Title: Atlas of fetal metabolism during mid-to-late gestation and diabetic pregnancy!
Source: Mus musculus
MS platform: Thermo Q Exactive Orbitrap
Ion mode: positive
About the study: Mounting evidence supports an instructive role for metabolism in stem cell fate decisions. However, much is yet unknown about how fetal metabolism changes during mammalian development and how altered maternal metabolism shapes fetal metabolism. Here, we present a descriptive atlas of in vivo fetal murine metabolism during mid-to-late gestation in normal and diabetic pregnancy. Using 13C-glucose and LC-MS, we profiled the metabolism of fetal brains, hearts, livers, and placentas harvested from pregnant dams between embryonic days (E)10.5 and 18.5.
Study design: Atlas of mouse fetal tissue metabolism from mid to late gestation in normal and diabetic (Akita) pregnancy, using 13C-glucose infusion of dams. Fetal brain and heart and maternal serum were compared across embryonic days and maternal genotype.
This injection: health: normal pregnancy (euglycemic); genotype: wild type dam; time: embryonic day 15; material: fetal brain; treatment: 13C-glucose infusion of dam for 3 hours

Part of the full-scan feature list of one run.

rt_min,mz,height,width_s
20.71,316.9896,4.6e3,77
20.71,341.9365,4.3e3,28
20.71,104.0823,3.4e3,32
20.77,89.0712,5.6e3,181
20.77,458.8831,5.0e3,45
20.77,296.9165,4.9e3,101
20.77,161.9982,4.2e3,70
20.88,382.1985,6.0e3,139
20.95,212.0613,6.2e4,21
20.95,450.0085,7.1e3,153
20.95,258.9275,4.3e3,56
21.00,262.9369,8.4e3,150
21.00,352.9356,4.8e3,111
21.06,362.8961,9.8e3,156
21.06,321.9113,6.7e3,164
21.06,223.9533,5.4e3,139
21.06,172.1689,3.8e3,24
21.12,171.1719,4.9e3,24
21.12,216.1587,4.5e3,74
21.12,116.1069,4.4e3,49
21.12,314.1778,4.3e3,31
21.17,219.9819,3.4e4,163
21.17,277.9562,1.1e4,169
21.17,359.9202,8.7e3,153
21.17,222.9454,8.4e3,156
21.17,234.9169,8.2e3,156
21.17,278.9267,4.9e3,139
21.17,84.0811,4.6e3,108
21.17,298.9205,4.5e3,87
21.17,200.2002,4.2e3,59
21.17,111.0804,3.9e3,35
21.24,250.9931,3.6e4,169
21.24,296.9246,2.7e4,163
21.24,274.9427,2.1e4,163
21.24,120.0234,1.7e4,218
21.24,306.9269,6.7e3,153
21.24,423.1809,5.9e3,139
21.24,187.1322,4.8e3,87
21.24,299.9548,4.6e3,108
21.29,212.1359,1.7e4,41
21.29,168.0431,1.2e4,215
21.29,212.0492,9.5e3,41
21.29,124.0408,9.1e3,125
21.29,184.1327,4.3e3,115
21.35,282.9239,6.3e3,150
21.35,447.3445,4.2e3,111
21.35,198.0159,4.2e3,101
21.41,212.0109,3.8e4,24
21.41,198.0003,3.3e4,187
21.41,274.9926,2.7e4,176
21.41,140.9710,2.5e4,163
21.41,142.0050,2.2e4,167
21.41,300.9217,1.2e4,160
21.41,102.0130,8.1e3,205
21.41,198.9609,6.7e3,149
21.41,538.8369,5.8e3,132
21.41,251.9924,4.5e3,35
21.41,151.0860,4.4e3,48
21.47,297.9587,2.8e4,179
21.47,156.0021,1.2e4,153
21.47,304.9858,4.3e3,104
21.47,223.9790,4.1e3,83
21.52,165.0669,1.5e4,187
21.52,274.9581,7.6e3,149
21.52,203.0056,6.8e3,149
21.52,271.0891,5.6e3,86
21.52,341.9364,5.0e3,35
21.58,212.1149,1.8e4,55
21.58,212.0684,1.2e4,48
21.58,288.1943,4.0e3,66
21.58,203.0519,3.6e3,21
21.64,180.0022,8.7e3,157
21.64,180.9634,6.1e3,146
21.70,212.1789,3.1e4,38
21.70,196.9662,1.1e4,163
21.70,419.9132,7.3e3,142
21.70,217.9489,6.8e3,153
21.70,275.9768,5.3e3,132
21.70,176.1274,4.6e3,35
21.75,145.0183,2.2e4,232
21.75,184.9606,7.5e3,150
21.75,138.0700,7.0e3,174
21.75,171.1198,5.1e3,118
21.75,174.0754,4.4e3,45
21.81,233.9667,1.8e4,163
21.81,215.9727,1.5e4,153
21.81,216.0471,1.2e4,163
21.81,199.9792,1.1e4,163
21.81,82.0141,6.1e3,150
21.81,360.9005,5.9e3,132
21.81,250.9322,5.0e3,118
21.81,342.2005,4.5e3,86
21.81,313.9818,3.9e3,24
21.87,119.0394,1.4e5,222
21.87,273.9587,6.1e4,169
21.87,212.0137,4.0e4,55
21.87,212.0632,4.0e4,27
21.87,157.0279,1.4e4,177
21.87,217.0060,5.2e3,135
21.87,224.0750,4.8e3,41
21.87,304.9534,4.0e3,59
21.93,384.2189,3.9e3,66
21.93,111.0804,3.8e3,62
21.93,91.0540,3.6e3,31
21.98,269.0033,1.6e4,169
21.98,325.9590,7.4e3,153
21.98,437.8965,6.4e3,142
21.98,118.0499,6.2e3,202
22.04,458.8834,5.4e3,69
22.10,212.0717,1.4e4,31
22.10,403.9359,7.8e3,149
22.10,280.9824,5.6e3,142
22.10,275.9556,5.5e3,146
22.10,220.9242,3.9e3,48
22.16,212.1789,3.1e4,14
22.16,173.0163,2.9e4,160
22.16,124.0408,8.9e3,55
22.16,174.0127,8.0e3,153
22.16,257.9662,6.6e3,146
22.22,163.0288,2.3e4,215
22.22,251.9770,2.1e4,173
22.22,199.9952,2.0e4,156
22.22,162.0447,1.3e4,225
22.22,95.0397,1.2e4,184
22.22,164.0240,6.0e3,143
22.22,347.9799,4.9e3,104
22.22,112.0756,4.7e3,48
22.22,137.0804,4.4e3,69
22.22,445.0531,4.2e3,65
22.22,155.0696,3.5e3,41
22.27,212.0805,2.1e4,135
22.27,166.0638,2.0e4,201
22.27,178.9680,1.4e4,153
22.27,139.0288,1.3e4,208
22.27,337.9388,8.5e3,146
22.27,124.0426,8.5e3,38
22.27,223.0496,7.7e3,205
22.27,384.9035,7.4e3,150
22.27,203.9929,7.2e3,150
22.27,218.9834,6.3e3,146
22.27,206.1017,5.6e3,164
22.27,259.9617,5.6e3,132
22.27,142.0513,5.5e3,153
22.27,294.0547,4.6e3,131
22.27,216.1586,4.4e3,51
22.27,161.0495,4.4e3,27
22.27,129.0906,4.2e3,72
22.27,258.9276,4.1e3,28
22.27,240.9174,3.9e3,24
22.27,141.0653,3.5e3,31
22.33,164.0662,1.2e5,208
22.33,197.0162,8.0e4,183
22.33,195.9821,3.5e4,160
22.33,180.0437,3.2e4,214
22.33,121.0186,2.9e4,208
22.33,174.0003,2.8e4,163
22.33,212.0512,1.9e4,17
22.33,195.9764,1.7e4,159
22.33,247.9818,1.4e4,156
22.33,125.0376,1.1e4,198
22.33,228.9498,9.8e3,163
22.33,260.9964,9.8e3,156
22.33,245.0189,7.8e3,143
22.33,143.0479,7.6e3,174
22.33,294.0238,7.6e3,156
22.33,155.9896,7.2e3,156
22.33,159.0070,7.1e3,202
22.33,375.9235,6.4e3,142
22.33,281.9692,5.6e3,132
22.33,213.1311,5.2e3,156
22.33,191.0268,5.1e3,90
22.33,335.9053,5.0e3,132
22.33,251.9924,4.3e3,34
22.33,419.8899,4.2e3,42
22.33,277.9697,3.9e3,41
22.33,262.1232,3.6e3,27
22.39,180.0859,6.4e3,184
22.39,118.0054,6.3e3,153
22.39,437.9227,6.1e3,142
22.39,188.0238,6.0e3,191
22.39,161.9981,3.9e3,52
22.39,297.9466,3.7e3,31
22.39,96.0237,3.7e3,45
22.44,141.0504,4.6e4,191
22.44,212.1375,2.1e4,65
22.44,282.9717,1.4e4,152
22.44,341.9364,5.3e3,31
22.44,263.9594,4.8e3,128
22.44,284.2934,4.4e3,14
22.50,212.1754,5.3e4,44
22.50,118.1200,4.7e3,17
22.50,141.1017,4.5e3,174
22.50,143.0103,3.8e3,31
22.55,182.0230,6.9e4,215
22.55,135.0662,5.4e4,187
22.55,140.9966,1.9e4,218
22.55,212.1228,1.6e4,24
22.55,239.9630,1.4e4,111
22.55,219.9704,7.6e3,153
22.55,116.0017,6.7e3,156
